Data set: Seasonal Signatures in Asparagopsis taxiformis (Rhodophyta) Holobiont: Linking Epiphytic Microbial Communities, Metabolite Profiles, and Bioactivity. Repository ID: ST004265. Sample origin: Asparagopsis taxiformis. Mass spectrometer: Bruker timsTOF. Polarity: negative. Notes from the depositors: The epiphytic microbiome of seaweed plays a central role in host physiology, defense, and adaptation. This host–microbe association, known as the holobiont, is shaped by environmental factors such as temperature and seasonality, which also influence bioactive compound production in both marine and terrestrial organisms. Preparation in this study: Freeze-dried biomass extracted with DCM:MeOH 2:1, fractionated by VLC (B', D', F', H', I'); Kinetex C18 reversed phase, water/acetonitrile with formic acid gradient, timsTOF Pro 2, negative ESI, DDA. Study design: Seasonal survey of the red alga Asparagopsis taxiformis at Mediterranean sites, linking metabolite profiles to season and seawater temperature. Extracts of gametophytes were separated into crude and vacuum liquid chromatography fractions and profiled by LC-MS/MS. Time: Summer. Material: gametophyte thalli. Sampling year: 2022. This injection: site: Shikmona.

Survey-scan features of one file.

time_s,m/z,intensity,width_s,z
200,306.8977,1.3e3,14,-
201,176.8956,1.5e3,8,-
207,199.1703,1.5e3,12,-
208,264.9255,1.6e3,14,-
211,255.2332,1.5e3,34,-
214,176.8952,1.1e3,6,-
220,199.1704,1.4e3,25,-
226,346.8468,1.5e3,9,-
230,388.8344,1.1e3,9,-
231,310.8782,1.2e3,16,-
233,255.2330,1.6e3,13,-
240,306.8977,1.9e3,177,-
241,235.9057,1.4e3,11,-
243,116.9506,1.2e3,14,-
244,174.9925,1.3e3,10,-
245,440.8601,1.4e3,13,-
246,264.9260,1.4e3,33,-
247,244.9063,1.0e3,6,-
248,199.1706,1.2e3,23,-
249,270.9420,1.3e3,6,-
252,156.9432,2.2e3,298,-
253,346.8478,1.7e3,22,-
253,272.8835,1.1e3,9,-
259,364.8742,1.4e3,14,-
260,144.9652,1.3e3,9,-
261,140.9657,1.2e3,22,-
264,195.9061,2.0e3,190,-
265,270.9430,1.2e3,14,-
267,246.9302,2.1e3,257,-
269,344.8787,1.3e3,8,-
270,255.2334,1.2e3,14,-
271,176.8955,1.5e3,75,-
271,291.8963,1.4e3,6,-
272,144.9650,1.3e3,16,-
272,264.9258,1.2e3,17,-
272,255.2334,1.2e3,14,-
274,376.9070,1.1e3,10,-
285,116.9508,1.3e3,12,-
286,418.6791,2.2e3,12,-
287,410.6878,2.4e3,11,-
289,262.9076,1.7e3,112,-
289,264.9256,1.2e3,8,-
290,376.9074,1.3e3,11,-
290,199.1707,1.3e3,14,-
292,255.2335,1.3e3,18,-
292,344.8778,1.3e3,24,-
292,172.8432,1.1e3,10,-
295,291.8963,1.5e3,28,-
296,519.0110,1.9e3,7,-
296,517.0114,1.4e3,4,-
302,143.9159,1.3e3,6,-
303,154.1237,2.2e3,8,-
303,533.0273,1.7e3,7,-
305,456.8353,1.3e3,21,-
309,194.0622,2.5e3,13,-
310,411.1128,1.8e3,7,-
310,144.9649,1.6e3,69,-
311,299.0448,2.5e3,29,-
311,172.8430,1.5e3,10,-
314,204.9708,1.4e3,43,-
315,138.9105,1.1e3,12,-
316,512.9790,1.1e3,12,-
317,246.9424,1.0e3,12,-
318,339.0033,1.8e3,27,-
318,118.9270,1.3e3,32,-
323,407.0165,1.6e3,20,-
330,377.1586,2.2e3,5,-
335,310.9354,1.8e3,78,-
338,458.6564,1.6e3,14,-
339,262.9078,1.5e3,27,-
339,172.8431,1.5e3,39,-
339,397.8598,1.1e3,10,-
340,460.6536,1.2e3,11,-
341,333.2079,1.8e3,6,-
341,161.1004,1.4e3,13,-
344,344.8782,1.5e3,31,-
344,246.8986,1.2e3,11,-
347,118.9273,1.2e3,5,-
351,270.9428,1.7e3,128,-
352,161.1002,1.6e3,5,-
354,500.8154,1.8e3,169,-
354,246.9426,1.6e3,90,-
354,291.8960,1.5e3,19,-
357,347.8869,1.7e3,40,-
358,311.8926,1.4e3,13,-
359,519.1497,2.3e3,9,-
359,497.1671,1.9e3,11,-
360,417.8575,1.3e3,9,-
361,352.8638,2.0e3,62,-
361,248.0803,1.8e3,9,-
361,204.9710,1.7e3,87,-
361,612.7968,1.6e3,57,-
361,364.8742,1.5e3,35,-
362,166.9575,1.9e3,126,-
362,237.0983,1.2e3,6,-
363,176.8956,1.2e3,10,-
364,447.1343,2.3e3,4,-
364,416.8991,1.4e3,14,-
370,546.8254,1.5e3,43,-
370,241.2173,1.1e3,10,-
